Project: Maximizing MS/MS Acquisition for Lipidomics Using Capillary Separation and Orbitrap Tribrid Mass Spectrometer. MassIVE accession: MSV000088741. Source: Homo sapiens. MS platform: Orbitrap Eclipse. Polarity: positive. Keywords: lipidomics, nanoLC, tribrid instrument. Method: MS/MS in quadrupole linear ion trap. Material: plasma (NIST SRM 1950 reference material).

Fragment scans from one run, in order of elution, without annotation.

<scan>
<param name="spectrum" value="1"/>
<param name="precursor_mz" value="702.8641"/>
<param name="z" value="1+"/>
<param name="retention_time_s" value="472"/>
<mz>80.895 90.949 134.957 158.838 190.830 216.855 226.993 264.959 288.947 294.932 312.811 314.734 322.822 362.936 380.773 382.813 390.963 392.788 412.780 431.070 448.512 448.895 450.993 469.115 498.823 508.905 516.775 530.943</mz>
<intensity>7.50 13.39 9.92 18.53 7.20 7.87 100.00 6.85 6.88 8.59 11.93 7.96 7.77 23.62 12.44 10.34 8.62 9.25 6.85 8.06 7.34 7.86 7.57 7.73 8.38 8.15 8.58 7.75</intensity>
</scan>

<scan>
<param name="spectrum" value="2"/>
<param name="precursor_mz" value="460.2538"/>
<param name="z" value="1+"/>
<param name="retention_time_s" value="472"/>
<mz>81.027 84.097 102.084 115.059 145.039 148.960 159.023 167.030 176.071 189.082 202.085 206.049 216.132 224.968 225.999 238.957 240.021 242.146 246.072 260.090 272.030 296.072 298.294 299.039 299.985 320.170 328.226 360.196</mz>
<intensity>5.17 2.59 17.61 2.22 5.34 2.49 17.19 2.28 5.58 4.73 2.75 4.82 100.00 2.52 3.90 2.71 3.38 4.08 72.71 2.13 3.39 2.09 4.10 3.10 4.54 8.47 2.66 35.96</intensity>
</scan>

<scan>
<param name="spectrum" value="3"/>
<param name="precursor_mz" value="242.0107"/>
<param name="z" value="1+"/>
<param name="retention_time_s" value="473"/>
<mz>54.985 56.954 58.019 80.977 86.118 88.051 90.937 99.027 101.014 102.073 104.954 114.025 115.096 123.119 126.086 127.999 129.966 142.130 143.111 157.957 159.901 164.007 167.890 175.947 199.987 213.933 216.024 234.100</mz>
<intensity>5.03 7.82 5.14 11.43 64.84 6.55 5.24 13.99 27.83 4.54 3.92 23.44 9.41 12.94 45.29 7.14 4.71 4.47 3.88 100.00 39.55 10.81 40.16 34.40 4.62 21.79 83.94 4.67</intensity>
</scan>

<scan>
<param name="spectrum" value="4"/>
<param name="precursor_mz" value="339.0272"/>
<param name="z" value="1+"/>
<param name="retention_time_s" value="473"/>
<mz>56.990 64.985 80.931 82.973 90.963 96.993 104.984 135.021 142.960 144.989 158.983 160.992 172.902 184.172 185.200 203.081 213.070 220.877 223.067 224.846 234.927 242.912 244.841 251.147 270.907 281.080 292.949 310.883</mz>
<intensity>4.44 4.37 27.93 24.55 39.14 4.49 28.47 100.00 6.12 18.95 15.14 4.08 26.44 4.19 6.37 88.67 4.36 18.98 13.17 4.85 4.69 13.34 4.13 4.57 21.56 7.41 5.29 4.39</intensity>
</scan>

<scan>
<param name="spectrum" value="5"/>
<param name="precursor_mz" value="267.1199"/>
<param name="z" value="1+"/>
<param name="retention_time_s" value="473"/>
<mz>57.014 62.984 68.974 80.982 82.903 84.989 88.925 90.967 95.068 99.072 107.090 109.117 123.030 133.089 137.008 140.959 149.007 163.047 165.057 179.151 189.077 193.195 198.949 209.026 222.871 224.978 249.107 267.121</mz>
<intensity>13.07 5.16 5.86 100.00 49.15 6.63 5.44 6.84 8.12 5.28 4.95 6.13 9.44 10.36 5.14 16.94 9.91 5.79 5.94 6.39 5.26 5.98 8.07 7.86 5.97 12.24 7.28 64.94</intensity>
</scan>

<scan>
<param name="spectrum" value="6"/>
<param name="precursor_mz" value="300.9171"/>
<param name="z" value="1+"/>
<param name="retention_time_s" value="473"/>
<mz>56.992 57.954 80.996 82.893 84.061 85.066 86.091 87.080 96.978 102.075 104.960 115.063 123.056 124.148 126.027 143.163 159.016 175.048 184.939 202.124 216.086 217.179 222.906 232.919 240.984 241.912 242.764 250.794</mz>
<intensity>20.88 17.76 57.94 24.57 21.03 18.17 100.00 51.15 25.30 67.97 84.78 23.16 89.16 51.30 18.21 61.73 32.05 26.80 17.26 41.28 65.52 18.78 37.18 23.52 26.93 46.21 43.99 23.63</intensity>
</scan>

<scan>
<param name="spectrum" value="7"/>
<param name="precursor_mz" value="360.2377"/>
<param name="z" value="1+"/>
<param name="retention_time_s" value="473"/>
<mz>56.938 61.996 73.012 80.968 82.920 84.010 84.945 88.064 99.015 100.077 102.074 103.111 115.020 123.094 142.076 146.100 159.019 160.057 163.112 164.045 176.008 184.112 210.070 216.147 219.086 220.092 223.931 260.089</mz>
<intensity>3.33 10.06 5.61 7.00 3.75 9.67 3.19 6.87 21.51 3.12 100.00 4.07 3.76 37.66 11.59 7.84 39.27 3.73 13.49 8.76 18.09 4.97 3.64 56.62 3.46 8.68 3.44 24.88</intensity>
</scan>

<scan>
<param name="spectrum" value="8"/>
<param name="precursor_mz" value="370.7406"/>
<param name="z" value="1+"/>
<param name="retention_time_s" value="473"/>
<mz>72.970 80.936 82.990 91.051 98.952 123.065 134.958 138.886 149.053 151.036 166.953 175.099 177.082 191.072 196.883 202.136 234.951 242.901 244.966 254.945 268.977 284.981 290.824 298.990 301.090 302.863 313.002 354.993</mz>
<intensity>59.28 56.40 9.25 62.74 11.95 7.50 20.87 14.59 9.73 7.01 17.08 10.39 8.91 13.24 15.88 7.01 14.75 7.51 17.49 11.40 15.04 100.00 7.44 7.34 10.70 17.57 11.99 32.86</intensity>
</scan>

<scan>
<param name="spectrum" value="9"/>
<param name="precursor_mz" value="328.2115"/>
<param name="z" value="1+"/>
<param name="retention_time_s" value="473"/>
<mz>57.966 67.032 73.045 81.041 84.115 95.066 98.960 123.121 133.961 143.054 145.019 159.033 170.965 184.063 186.942 188.081 190.142 202.115 210.084 216.154 221.080 225.108 227.067 228.071 239.056 243.112 245.158 250.034</mz>
<intensity>13.87 7.35 7.69 38.06 23.86 7.17 17.71 94.48 11.03 68.80 34.77 16.77 9.17 18.92 14.56 11.00 9.14 100.00 7.66 34.55 48.88 18.24 10.68 54.49 61.72 9.73 10.53 7.81</intensity>
</scan>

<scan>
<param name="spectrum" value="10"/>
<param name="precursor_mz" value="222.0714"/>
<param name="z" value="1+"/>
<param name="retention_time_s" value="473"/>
<mz>56.999 58.009 73.008 74.965 77.002 81.029 91.006 95.022 102.102 105.046 109.084 119.043 121.052 123.136 133.116 137.011 142.890 161.028 162.967 164.034 165.111 175.128 177.118 180.016 193.149 202.053 203.060 207.029</mz>
<intensity>4.49 10.01 79.15 2.88 3.20 8.75 100.00 23.65 4.19 6.45 3.22 2.68 2.49 6.99 3.30 5.30 7.48 5.12 2.95 5.92 4.80 6.09 3.23 2.22 3.39 2.29 5.86 2.83</intensity>
</scan>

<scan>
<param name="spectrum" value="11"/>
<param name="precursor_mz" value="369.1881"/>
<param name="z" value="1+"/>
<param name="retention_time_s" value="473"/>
<mz>73.007 81.034 82.878 91.090 96.898 104.961 123.004 134.988 149.042 167.109 172.964 175.079 182.942 190.967 224.995 230.941 233.032 240.918 249.017 250.951 270.992 281.037 282.826 288.933 299.071 301.036 310.900 327.100</mz>
<intensity>8.58 4.85 4.37 12.00 7.25 17.75 6.53 4.99 100.00 79.98 4.67 10.71 5.01 6.48 8.22 10.30 25.42 8.86 4.69 4.12 4.74 25.83 4.58 5.09 99.02 13.28 8.36 42.99</intensity>
</scan>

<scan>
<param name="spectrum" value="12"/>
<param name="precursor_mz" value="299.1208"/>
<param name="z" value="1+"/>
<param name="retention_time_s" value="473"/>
<mz>56.966 64.890 68.951 80.940 82.999 85.062 90.917 104.969 107.116 117.022 123.106 134.965 143.020 145.020 148.875 163.030 164.988 171.003 172.942 212.853 217.110 222.951 230.998 239.004 240.827 271.091 281.118 283.016</mz>
<intensity>6.83 8.29 5.45 28.05 11.07 5.11 12.76 50.20 5.49 7.99 7.13 9.09 4.68 4.72 3.57 19.30 17.05 3.82 6.23 3.56 4.39 5.20 8.56 3.57 19.67 4.43 100.00 4.52</intensity>
</scan>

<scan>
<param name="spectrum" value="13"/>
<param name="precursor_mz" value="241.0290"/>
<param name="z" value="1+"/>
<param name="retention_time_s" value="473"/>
<mz>54.969 56.973 57.992 61.976 67.055 81.011 83.023 85.066 99.068 101.049 102.115 102.982 116.034 123.103 128.094 143.031 145.095 159.021 162.055 169.055 184.877 187.135 193.137 202.072 213.126</mz>
<intensity>2.01 16.83 4.31 14.01 5.79 23.33 3.15 12.52 2.70 2.24 100.00 8.76 4.63 41.33 4.75 27.29 14.64 2.26 3.03 5.24 4.52 3.07 19.87 28.76 2.88</intensity>
</scan>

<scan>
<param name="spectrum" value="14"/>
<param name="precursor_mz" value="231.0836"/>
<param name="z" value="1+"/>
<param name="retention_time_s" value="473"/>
<mz>42.927 54.923 56.960 62.926 66.990 80.919 83.036 84.912 86.067 87.055 90.987 92.980 104.898 120.994 123.079 128.866 130.993 140.974 147.037 149.099 156.965 160.970 162.918 171.042 174.969 185.038 203.009 213.047</mz>
<intensity>8.94 7.66 15.12 24.31 10.31 87.37 18.87 14.46 10.42 7.03 11.99 7.62 100.00 11.03 13.59 7.04 6.99 8.27 7.65 12.84 7.37 8.91 33.23 18.88 21.73 11.67 10.53 28.87</intensity>
</scan>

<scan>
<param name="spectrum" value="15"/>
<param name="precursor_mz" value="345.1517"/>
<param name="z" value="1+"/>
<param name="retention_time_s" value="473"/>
<mz>80.890 82.910 90.968 102.047 105.041 122.979 140.895 144.977 149.006 150.955 158.906 169.064 188.926 197.052 203.037 204.035 208.923 217.032 218.972 222.093 225.005 226.936 242.903 271.102 276.951 284.853 285.160 287.070</mz>
<intensity>100.00 72.55 61.92 24.69 6.20 23.45 13.04 5.79 8.37 7.48 11.00 5.25 14.05 9.81 13.32 42.40 17.68 19.72 20.64 97.56 10.48 6.71 8.17 8.91 9.97 6.67 5.19 20.98</intensity>
</scan>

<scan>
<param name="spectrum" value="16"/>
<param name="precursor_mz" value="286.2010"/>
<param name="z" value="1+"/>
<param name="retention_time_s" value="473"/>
<mz>56.950 58.012 60.087 68.995 80.933 82.953 85.085 90.968 99.073 100.026 102.104 111.102 123.072 145.022 149.964 154.080 160.064 162.071 164.036 169.844 217.956 226.069 227.151 244.096 250.067 258.209 267.749 269.770</mz>
<intensity>30.93 9.63 8.47 16.84 56.39 14.69 100.00 12.17 10.42 10.30 23.15 10.80 54.91 17.98 40.03 9.27 26.72 9.31 9.20 9.66 9.32 35.09 13.04 32.12 8.63 11.58 9.22 9.02</intensity>
</scan>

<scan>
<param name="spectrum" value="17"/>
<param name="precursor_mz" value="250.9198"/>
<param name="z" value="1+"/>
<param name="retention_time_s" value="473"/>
<mz>56.907 57.905 58.981 64.908 80.937 82.974 84.121 95.083 99.033 102.138 104.969 120.032 121.056 123.104 124.997 134.933 145.073 149.040 153.062 159.009 165.048 191.098 193.024 202.073 202.947 205.113 222.944 233.010</mz>
<intensity>18.45 9.45 100.00 7.39 30.99 7.86 11.38 13.47 51.65 13.21 8.27 9.73 6.76 14.30 5.74 45.45 15.09 42.80 6.52 7.25 7.14 38.52 14.49 15.59 5.77 6.61 8.17 22.54</intensity>
</scan>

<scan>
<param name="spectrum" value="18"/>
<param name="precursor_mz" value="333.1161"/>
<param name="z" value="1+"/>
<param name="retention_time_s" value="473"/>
<mz>80.922 83.020 84.029 91.010 99.015 123.132 128.940 134.948 138.930 143.077 144.978 148.992 159.017 166.950 177.069 196.997 202.162 203.039 206.922 208.967 214.908 216.057 216.769 217.153 264.934 272.995 274.932 315.075</mz>
<intensity>100.00 4.86 5.28 13.26 5.20 15.16 5.89 17.69 4.36 9.63 5.51 8.27 6.88 5.79 3.68 10.89 14.60 5.64 5.69 3.62 4.36 13.21 6.74 6.55 6.36 7.99 6.86 4.33</intensity>
</scan>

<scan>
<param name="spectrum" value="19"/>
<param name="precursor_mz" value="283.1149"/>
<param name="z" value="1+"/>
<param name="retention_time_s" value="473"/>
<mz>54.942 80.987 142.018</mz>
<intensity>10.75 2.44 100.00</intensity>
</scan>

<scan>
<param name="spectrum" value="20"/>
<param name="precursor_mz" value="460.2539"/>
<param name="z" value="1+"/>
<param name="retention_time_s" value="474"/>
<mz>81.050 90.989 123.079 124.098 133.122 148.943 158.944 166.947 181.047 189.092 197.189 216.063 217.077 223.046 225.126 226.975 241.001 246.072 247.077 255.095 269.000 301.072 324.994 329.294 360.214 361.185 393.185 402.912</mz>
<intensity>13.77 8.97 55.76 24.22 10.50 15.48 22.14 10.52 9.87 12.73 11.15 100.00 67.92 9.70 19.45 13.67 12.88 52.05 50.93 25.07 14.95 17.71 13.70 11.58 11.88 45.85 14.54 9.86</intensity>
</scan>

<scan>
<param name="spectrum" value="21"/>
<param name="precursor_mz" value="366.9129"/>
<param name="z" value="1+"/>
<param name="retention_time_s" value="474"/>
<mz>64.933 80.911 82.889 84.968 91.000 104.931 123.156 135.013 158.886 163.024 172.964 187.045 190.999 201.991 202.993 223.040 226.041 230.940 240.822 244.018 248.955 250.899 270.724 271.057 288.867 298.970 307.104 308.830</mz>
<intensity>11.19 89.55 19.76 15.38 43.21 100.00 13.33 60.06 16.04 18.13 22.33 17.07 80.52 12.24 17.09 13.87 27.88 34.57 54.93 86.67 73.97 24.78 14.71 14.64 16.38 27.08 31.57 22.22</intensity>
</scan>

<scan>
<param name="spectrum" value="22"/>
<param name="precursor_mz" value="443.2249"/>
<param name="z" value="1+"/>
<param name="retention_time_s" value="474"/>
<mz>80.952 82.926 91.002 102.129 119.114 123.080 133.024 135.015 137.056 142.954 149.009 158.883 166.948 170.944 191.034 202.033 216.097 221.125 239.011 248.922 249.271 255.039 284.952 298.951 306.786 325.015 343.137 384.972</mz>
<intensity>21.07 14.79 29.74 29.97 12.89 32.41 27.93 14.94 10.87 12.44 25.00 12.45 14.07 13.68 42.46 13.24 18.06 71.53 100.00 41.34 14.76 16.24 13.20 12.19 13.42 11.98 15.48 19.41</intensity>
</scan>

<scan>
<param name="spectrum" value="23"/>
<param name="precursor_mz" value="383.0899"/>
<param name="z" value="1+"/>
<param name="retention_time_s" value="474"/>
<mz>80.935 82.916 121.072 123.080 134.994 188.940 196.950 198.919 203.031 206.976 208.992 241.901 246.962 255.015 256.843 264.989 266.817 267.177 268.997 314.930 322.786 324.868 342.942</mz>
<intensity>10.83 4.77 2.54 2.31 9.83 3.80 2.70 2.28 100.00 2.43 3.74 9.29 5.73 3.06 2.67 4.32 2.91 2.84 2.07 4.36 2.83 4.91 4.85</intensity>
</scan>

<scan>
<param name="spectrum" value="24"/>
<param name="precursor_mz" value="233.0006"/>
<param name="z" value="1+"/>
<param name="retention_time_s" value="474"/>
<mz>44.985 56.972 58.950 62.951 69.048 80.997 82.914 84.894 90.988 93.098 94.950 96.929 100.984 105.010 106.973 109.108 121.114 132.967 152.948 158.888 163.065 171.098 173.059 174.945 176.952 187.033 205.053 215.055</mz>
<intensity>11.18 33.50 17.30 12.00 11.50 34.38 25.44 15.25 15.92 11.03 12.52 100.00 15.78 88.26 19.34 13.31 22.22 23.67 33.47 20.88 13.12 11.15 22.25 22.88 56.27 18.67 13.63 55.75</intensity>
</scan>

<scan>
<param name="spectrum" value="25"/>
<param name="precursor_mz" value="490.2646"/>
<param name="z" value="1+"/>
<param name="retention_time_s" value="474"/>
<mz>82.975 99.013 102.120 123.066 144.993 159.895 176.036 184.140 188.998 196.902 199.058 210.901 216.132 216.802 217.840 226.076 246.123 256.845 258.848 272.199 290.095 314.259 350.053 353.854 390.173 430.290 471.992 473.470</mz>
<intensity>8.33 9.32 64.81 32.60 15.84 7.56 11.40 14.77 7.73 7.30 11.28 5.77 6.11 6.35 5.70 5.21 100.00 14.98 13.33 9.77 6.84 7.22 7.71 6.88 27.18 8.75 7.75 5.41</intensity>
</scan>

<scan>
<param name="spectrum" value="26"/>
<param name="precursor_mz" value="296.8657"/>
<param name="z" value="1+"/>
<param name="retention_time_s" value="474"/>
<mz>54.957 64.924 72.925 78.900 80.978 82.947 91.029 92.982 121.100 123.058 133.044 134.921 158.803 160.942 165.042 170.938 180.986 184.885 209.040 225.152 226.081 227.039 228.910 238.777 279.054 281.096 282.897 283.235</mz>
<intensity>6.53 28.37 10.11 31.13 68.75 16.72 100.00 8.77 7.54 11.24 18.99 6.29 6.09 46.29 5.45 18.99 8.84 8.27 8.28 28.00 10.77 94.38 20.84 11.87 8.86 14.17 11.72 7.74</intensity>
</scan>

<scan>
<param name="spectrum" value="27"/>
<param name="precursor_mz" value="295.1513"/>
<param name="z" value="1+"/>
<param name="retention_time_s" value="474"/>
<mz>57.031 57.928 64.924 73.050 81.039 84.119 85.047 90.927 95.095 99.085 102.081 115.038 123.155 143.060 145.040 158.937 193.093 202.048 203.108 216.108 225.035 226.996 245.087</mz>
<intensity>4.33 2.57 2.96 11.10 12.27 5.33 3.22 100.00 2.18 2.65 12.87 2.06 17.83 10.05 7.32 26.83 3.62 14.14 3.16 9.27 59.03 12.68 2.55</intensity>
</scan>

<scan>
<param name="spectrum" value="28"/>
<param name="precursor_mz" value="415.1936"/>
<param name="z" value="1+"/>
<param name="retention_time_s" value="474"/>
<mz>73.060 80.913 82.939 90.999 119.067 123.050 133.096 135.049 142.931 158.859 160.986 174.999 193.099 197.007 209.053 210.898 218.861 220.976 223.243 226.858 235.111 278.947 288.982 297.117 344.751 345.119 354.939 357.061</mz>
<intensity>6.27 16.70 10.41 30.25 100.00 9.66 6.43 6.38 29.32 15.94 5.17 4.55 5.44 5.19 5.93 9.12 9.63 28.27 4.86 10.58 5.55 16.13 24.13 5.65 5.47 8.17 5.28 6.46</intensity>
</scan>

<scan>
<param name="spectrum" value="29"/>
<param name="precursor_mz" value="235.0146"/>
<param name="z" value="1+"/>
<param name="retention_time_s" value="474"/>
<mz>57.010 69.044 81.063 83.018 86.000 90.999 95.060 98.945 101.027 102.072 107.144 112.092 118.996 121.041 123.096 133.048 136.976 147.004 161.053 165.070 174.036 175.078 177.157 179.016 189.073 193.127 217.158 218.104</mz>
<intensity>100.00 3.78 12.01 4.67 16.19 6.56 10.34 8.33 6.27 18.28 6.62 3.80 4.24 3.56 16.21 4.25 6.02 3.87 5.05 4.48 3.75 6.72 5.71 90.56 4.09 5.26 11.79 3.36</intensity>
</scan>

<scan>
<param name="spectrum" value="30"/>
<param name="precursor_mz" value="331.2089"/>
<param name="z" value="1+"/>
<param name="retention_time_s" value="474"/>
<mz>80.963 84.032 90.963 96.997 99.068 120.943 123.125 128.973 134.914 143.032 145.022 148.984 158.934 166.943 189.049 196.876 202.026 204.775 206.906 216.121 217.023 237.032 264.856 265.186 273.200 274.992 286.927 315.182</mz>
<intensity>100.00 16.02 18.05 13.37 22.49 9.23 45.24 18.26 57.71 39.28 13.00 14.95 23.88 24.80 10.79 23.74 44.31 9.16 16.85 43.90 26.10 14.69 13.01 11.14 10.53 16.37 20.12 14.29</intensity>
</scan>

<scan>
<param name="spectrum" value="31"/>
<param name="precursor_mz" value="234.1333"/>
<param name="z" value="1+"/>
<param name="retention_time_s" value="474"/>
<mz>44.932 54.922 56.947 66.923 80.921 82.992 83.971 84.951 88.995 98.988 102.064 105.985 110.997 118.952 123.150 129.118 136.985 145.024 155.059 160.016 160.913 173.131 173.907 175.935 186.060 199.227 216.001 217.086</mz>
<intensity>15.41 14.90 19.31 8.02 19.93 14.25 24.86 9.56 9.44 10.78 22.00 6.76 62.55 19.42 22.82 9.43 8.77 13.60 65.44 9.38 8.36 100.00 6.70 30.10 9.06 8.26 8.58 87.72</intensity>
</scan>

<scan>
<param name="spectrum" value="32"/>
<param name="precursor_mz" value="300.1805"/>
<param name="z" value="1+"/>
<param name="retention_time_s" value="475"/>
<mz>57.013 58.013 62.073 66.996 69.026 81.096 84.087 85.047 86.084 95.095 99.066 102.104 115.063 123.131 140.113 143.059 145.073 159.010 168.198 176.072 184.150 193.144 202.100 216.156 227.184 245.151 250.092 282.070</mz>
<intensity>6.24 3.51 2.18 2.59 2.32 12.71 3.55 3.57 100.00 2.84 3.36 15.75 7.27 46.26 2.07 16.67 2.65 7.91 4.68 7.55 3.59 9.32 16.74 18.84 2.36 2.97 5.54 3.56</intensity>
</scan>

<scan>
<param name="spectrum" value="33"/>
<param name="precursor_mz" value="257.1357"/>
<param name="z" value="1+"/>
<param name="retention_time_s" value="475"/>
<mz>54.917 56.962 62.027 67.055 69.057 71.056 80.956 83.010 85.044 88.871 99.030 102.057 109.148 121.094 123.054 133.014 138.839 140.889 142.184 143.082 145.024 159.015 169.160 193.018 197.090 199.086 202.113 239.117</mz>
<intensity>3.77 15.73 3.52 3.57 5.36 3.83 100.00 38.72 7.48 3.59 4.35 30.05 2.73 9.13 22.36 2.96 4.83 8.99 2.97 5.91 9.04 3.68 3.47 5.04 3.51 7.03 17.59 7.01</intensity>
</scan>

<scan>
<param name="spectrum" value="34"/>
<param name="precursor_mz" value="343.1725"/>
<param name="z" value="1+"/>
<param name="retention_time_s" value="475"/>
<mz>80.930 82.933 84.071 86.120 90.987 98.987 102.081 105.039 123.120 124.149 134.998 143.066 145.050 148.977 158.962 163.012 184.121 189.011 202.126 206.861 216.134 217.022 220.028 227.073 246.106 255.079 256.903 274.803</mz>
<intensity>100.00 4.20 7.14 3.66 40.53 3.69 15.25 9.27 30.44 4.36 3.86 23.96 15.11 8.94 13.82 7.47 3.67 3.98 23.56 3.96 10.34 16.83 7.32 4.79 5.21 6.92 8.21 3.62</intensity>
</scan>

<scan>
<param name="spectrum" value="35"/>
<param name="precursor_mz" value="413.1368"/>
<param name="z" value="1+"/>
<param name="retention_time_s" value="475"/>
<mz>58.046 80.904 82.960 90.948 102.072 123.055 134.946 140.929 142.892 148.982 158.918 160.988 170.940 175.001 202.071 208.884 217.005 218.886 226.871 230.962 232.997 276.946 287.114 292.967 297.054 301.100 313.186 355.056</mz>
<intensity>8.50 100.00 71.56 71.89 17.02 15.85 9.66 20.22 74.27 9.24 36.75 9.18 8.73 14.62 10.77 45.80 60.80 74.71 25.32 14.09 18.68 15.16 8.76 15.27 10.24 21.60 8.78 12.22</intensity>
</scan>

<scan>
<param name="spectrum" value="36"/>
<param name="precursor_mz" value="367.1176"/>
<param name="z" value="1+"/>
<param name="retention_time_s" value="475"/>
<mz>58.961 64.911 80.958 82.954 84.919 90.915 105.020 123.043 134.951 158.964 162.821 172.899 187.072 191.024 202.969 226.096 230.978 241.007 244.033 246.886 248.980 251.043 270.972 289.003 298.939 306.800 308.836 309.279</mz>
<intensity>14.14 7.27 43.95 9.46 15.54 27.39 52.10 11.77 27.17 9.56 15.91 12.30 22.94 41.43 27.10 55.62 22.56 33.69 100.00 8.48 52.69 8.86 18.08 13.84 20.62 8.46 12.16 8.87</intensity>
</scan>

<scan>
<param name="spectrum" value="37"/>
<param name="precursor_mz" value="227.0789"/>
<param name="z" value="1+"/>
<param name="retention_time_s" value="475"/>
<mz>54.961 73.049 83.115 84.977 91.001</mz>
<intensity>18.75 3.34 10.96 2.11 100.00</intensity>
</scan>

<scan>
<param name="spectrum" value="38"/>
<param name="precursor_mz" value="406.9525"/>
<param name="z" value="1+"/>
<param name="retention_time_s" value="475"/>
<mz>80.965 82.942 90.970 102.109 104.996 123.146 135.027 142.930 144.993 158.857 193.130 202.976 212.937 220.909 230.985 232.962 270.922 280.844 288.971 290.773 291.140 292.733 307.037 310.921 339.008 347.059 349.044 366.832</mz>
<intensity>35.94 23.39 14.42 9.77 13.68 10.02 100.00 5.14 12.48 9.52 8.15 34.08 7.33 13.59 13.66 9.70 34.94 4.93 16.09 8.61 7.10 10.20 5.39 5.95 11.52 9.37 11.34 6.56</intensity>
</scan>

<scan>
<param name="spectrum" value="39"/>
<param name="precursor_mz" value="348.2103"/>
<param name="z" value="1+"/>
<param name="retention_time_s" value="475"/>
<mz>56.968 80.990 83.024 84.091 85.052 90.983 99.053 104.975 144.973 147.039 149.032 158.955 175.087 184.077 185.150 191.077 212.931 221.082 228.971 231.068 232.790 233.205 234.900 270.916 288.996 290.709 291.139 331.206</mz>
<intensity>7.98 11.54 15.44 7.84 6.11 8.13 4.91 12.62 15.09 19.95 6.63 4.62 4.55 89.16 100.00 8.60 9.75 6.47 22.55 14.27 7.68 4.49 4.80 5.33 15.01 6.32 10.30 6.56</intensity>
</scan>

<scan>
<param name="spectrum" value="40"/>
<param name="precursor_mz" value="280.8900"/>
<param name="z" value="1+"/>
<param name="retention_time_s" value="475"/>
<mz>68.957 72.917 80.959 82.932 90.974 96.927 105.022 107.033 109.125 117.151 123.078 145.028 149.031 150.957 162.869 164.005 164.964 174.873 213.039 220.882 222.957 224.987 235.071 244.749 253.059 263.109 264.928 267.001</mz>
<intensity>10.84 28.71 73.54 100.00 56.57 14.60 40.36 9.80 10.59 20.38 16.26 78.49 9.50 9.74 23.18 17.77 29.58 20.65 17.48 48.06 82.61 10.85 18.53 14.57 13.47 11.11 15.55 23.05</intensity>
</scan>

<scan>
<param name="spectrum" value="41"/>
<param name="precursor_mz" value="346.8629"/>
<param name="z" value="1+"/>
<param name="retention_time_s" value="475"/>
<mz>80.909 82.885 91.026 102.098 103.125 105.062 123.152 124.065 134.932 142.917 158.991 162.946 202.188 205.969 211.035 219.113 220.751 221.051 224.042 231.040 246.230 247.169 250.806 278.924 286.950 288.963 291.146 306.861</mz>
<intensity>100.00 44.87 40.83 34.08 12.88 10.14 15.81 6.68 6.62 16.91 8.52 6.89 7.97 8.31 8.61 6.77 8.61 9.17 44.77 16.98 8.05 25.02 5.87 17.77 9.97 16.81 8.20 12.57</intensity>
</scan>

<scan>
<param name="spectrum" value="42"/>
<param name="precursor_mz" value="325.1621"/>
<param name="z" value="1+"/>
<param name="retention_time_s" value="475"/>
<mz>57.045 62.943 64.943 80.905 82.973 90.905 108.969 123.134 134.845 140.969 144.977 148.980 158.942 164.979 176.871 181.005 188.995 193.103 204.901 206.914 208.921 237.021 256.783 262.064 264.950 266.942 279.056 307.091</mz>
<intensity>17.91 20.34 15.75 100.00 35.89 27.35 25.24 18.87 14.07 26.93 22.59 19.61 14.40 21.84 14.99 16.57 58.34 30.35 24.03 21.75 17.52 20.57 21.44 14.19 36.94 62.30 20.08 31.51</intensity>
</scan>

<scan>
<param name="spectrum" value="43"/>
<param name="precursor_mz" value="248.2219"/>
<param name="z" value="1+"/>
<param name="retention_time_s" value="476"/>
<mz>57.074 59.012 69.001 84.055 88.074 94.925 99.082 102.071 106.035 119.925 132.111 133.120 136.081 137.071 141.981 145.092 156.873 159.904 162.081 163.967 170.003 173.993 189.958 195.046 202.009 204.053 222.102 230.108</mz>
<intensity>16.87 2.19 3.53 3.59 13.17 2.32 3.13 4.13 100.00 7.32 3.25 2.58 3.67 2.39 2.52 2.42 2.85 3.40 2.62 5.22 2.33 2.17 2.38 2.34 2.95 18.41 8.40 7.17</intensity>
</scan>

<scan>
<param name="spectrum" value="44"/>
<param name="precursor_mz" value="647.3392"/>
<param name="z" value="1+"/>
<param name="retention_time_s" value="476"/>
<mz>80.982 82.995 90.964 123.088 158.975 165.096 175.014 176.036 199.007 201.931 216.111 216.775 227.070 242.174 253.107 272.994 335.051 385.240 386.075 393.248 395.772 433.275 459.268 511.402 515.265 573.106 589.192 611.366</mz>
<intensity>7.04 3.50 5.23 13.32 7.96 5.00 3.60 8.06 4.55 4.82 100.00 4.27 5.89 5.53 3.92 4.72 4.71 4.00 4.89 7.06 5.00 40.89 4.52 5.00 4.44 3.47 6.97 5.54</intensity>
</scan>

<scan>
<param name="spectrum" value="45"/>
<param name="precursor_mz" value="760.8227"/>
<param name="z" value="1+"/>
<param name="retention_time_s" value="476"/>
<mz>80.917 90.876 134.882 158.951 216.929 226.933 256.953 294.897 302.924 312.868 333.180 353.015 362.841 372.772 380.938 402.922 409.063 420.769 421.190 430.816 438.846 440.999 446.952 448.769 483.081 498.794 526.794 546.891</mz>
<intensity>16.05 11.54 14.84 17.35 96.53 100.00 11.06 24.45 15.86 10.75 12.11 34.33 14.42 11.07 14.20 17.32 11.06 19.26 16.33 29.88 12.82 10.75 14.90 27.44 13.24 18.21 13.45 11.49</intensity>
</scan>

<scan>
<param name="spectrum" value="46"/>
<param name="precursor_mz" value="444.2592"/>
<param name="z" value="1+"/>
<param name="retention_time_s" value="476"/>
<mz>56.942 71.000 81.004 86.060 121.083 123.132 139.133 143.140 149.002 157.045 159.012 167.089 185.094 203.120 216.175 221.084 222.016 230.094 239.088 239.912 240.218 250.131 315.335 337.121</mz>
<intensity>5.46 13.24 2.95 4.87 4.89 6.60 14.31 2.16 3.53 2.32 2.30 3.49 33.03 100.00 4.32 3.36 2.42 4.83 4.08 2.80 2.09 3.60 2.66 2.09</intensity>
</scan>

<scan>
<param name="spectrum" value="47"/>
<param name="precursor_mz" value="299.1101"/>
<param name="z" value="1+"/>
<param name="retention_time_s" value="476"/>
<mz>56.913 62.933 64.947 66.981 68.984 71.013 82.935 91.025 95.059 99.058 105.011 107.089 110.956 117.037 123.038 135.121 159.037 162.933 164.987 173.026 184.120 227.098 231.017 239.154 240.949 248.874 281.068 283.038</mz>
<intensity>5.42 2.90 3.52 3.04 7.04 3.51 11.72 12.88 3.73 2.90 43.97 3.38 3.32 9.10 5.70 8.09 4.09 22.11 19.48 3.86 2.88 3.18 8.97 5.03 16.26 2.94 100.00 2.89</intensity>
</scan>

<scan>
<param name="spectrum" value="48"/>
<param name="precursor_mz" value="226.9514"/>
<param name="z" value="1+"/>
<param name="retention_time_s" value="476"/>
<mz>54.976 73.028 84.962 90.907</mz>
<intensity>25.68 5.04 2.24 100.00</intensity>
</scan>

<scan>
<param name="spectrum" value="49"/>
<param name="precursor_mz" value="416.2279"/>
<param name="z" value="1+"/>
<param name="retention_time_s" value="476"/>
<mz>57.940 81.033 84.017 115.035 119.107 120.083 123.082 142.883 144.972 159.037 162.048 176.108 202.028 216.068 242.133 284.221 345.941 416.231</mz>
<intensity>2.98 4.57 3.17 2.06 9.41 4.44 39.84 2.27 2.80 7.94 3.83 7.92 49.29 100.00 3.83 4.64 3.21 61.57</intensity>
</scan>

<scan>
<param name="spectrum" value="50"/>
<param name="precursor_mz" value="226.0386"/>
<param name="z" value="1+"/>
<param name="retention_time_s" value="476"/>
<mz>54.921 57.020 68.936 78.992 81.056 83.030 95.114 97.014 98.930 104.985 109.082 117.006 122.981 137.104 141.043 147.038 165.084 183.082 197.069 207.073</mz>
<intensity>49.39 4.66 3.94 7.75 20.12 3.03 3.12 2.13 2.32 100.00 3.95 9.43 3.15 2.34 2.48 6.38 3.15 2.05 2.77 2.76</intensity>
</scan>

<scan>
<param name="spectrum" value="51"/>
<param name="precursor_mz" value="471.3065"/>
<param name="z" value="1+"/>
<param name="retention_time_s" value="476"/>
<mz>80.959 83.918 102.058 123.080 128.092 161.943 164.920 170.103 184.132 202.116 209.076 234.246 271.006 276.940 291.076 302.219 314.149 324.252 331.180 335.187 353.137 371.304 376.235 403.123 411.206 413.069 424.302 453.352</mz>
<intensity>8.36 3.17 100.00 36.06 4.97 4.06 15.75 4.55 13.05 14.25 6.16 2.80 5.36 2.94 3.68 11.71 4.47 10.17 16.24 3.13 4.58 53.93 3.31 4.75 2.93 8.15 12.01 3.97</intensity>
</scan>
